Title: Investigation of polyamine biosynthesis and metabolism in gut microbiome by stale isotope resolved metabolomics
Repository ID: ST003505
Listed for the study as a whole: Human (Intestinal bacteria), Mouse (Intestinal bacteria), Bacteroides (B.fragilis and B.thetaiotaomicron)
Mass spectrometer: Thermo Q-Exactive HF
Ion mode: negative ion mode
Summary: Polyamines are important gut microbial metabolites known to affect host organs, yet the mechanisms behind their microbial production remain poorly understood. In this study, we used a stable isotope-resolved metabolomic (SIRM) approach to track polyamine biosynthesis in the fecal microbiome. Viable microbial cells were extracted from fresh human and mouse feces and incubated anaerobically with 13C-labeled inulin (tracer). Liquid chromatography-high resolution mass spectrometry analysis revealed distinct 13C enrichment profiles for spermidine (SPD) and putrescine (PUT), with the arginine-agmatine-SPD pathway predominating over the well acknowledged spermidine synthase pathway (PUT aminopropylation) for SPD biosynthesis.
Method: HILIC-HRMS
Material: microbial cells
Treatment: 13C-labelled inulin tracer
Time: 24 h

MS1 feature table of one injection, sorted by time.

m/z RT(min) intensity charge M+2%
88.9857 11.94 5.3e5 - -
143.1052 11.94 4.6e5 - -
84.0068 11.94 4.5e5 - -
61.9862 11.96 1.6e6 - -
96.9673 11.99 1.6e7 - -
91.0197 11.99 4.0e6 - -
65.0124 11.99 3.0e6 - -
101.0584 11.99 2.5e6 - -
78.9568 11.99 1.8e6 - -
68.9936 11.99 1.7e6 - -
115.0740 11.99 1.3e6 - -
209.9970 11.99 1.2e6 1 -
88.9857 11.99 9.6e5 - -
59.0118 11.99 9.4e5 1 -
87.0428 11.99 7.8e5 1 -
112.9832 11.99 5.0e5 - -
61.9863 11.99 2.9e6 - -
167.9945 11.99 1.2e6 - -
195.1056 11.99 6.7e5 - -
59.0118 11.99 6.0e5 1 -
168.9786 12.00 9.8e5 - -
68.9936 12.02 8.7e5 1 -
115.0740 12.03 1.1e6 - -
168.9786 12.05 1.5e6 - -
96.9673 12.06 6.9e6 - -
91.0197 12.06 2.4e6 - -
101.0584 12.06 1.5e6 - -
65.0124 12.06 1.3e6 - -
68.9936 12.06 1.0e6 - -
88.9857 12.06 5.4e5 - -
168.9786 12.08 2.3e6 - -
84.0068 12.09 7.6e5 - -
68.9936 12.09 1.3e6 1 -
121.0271 12.09 7.1e5 - -
59.0118 12.09 6.4e5 - -
96.9672 12.12 1.5e7 1 1
216.9279 12.12 7.3e6 1 12
101.0584 12.12 2.8e6 - -
65.0124 12.12 1.9e6 - -
115.0740 12.12 1.9e6 - -
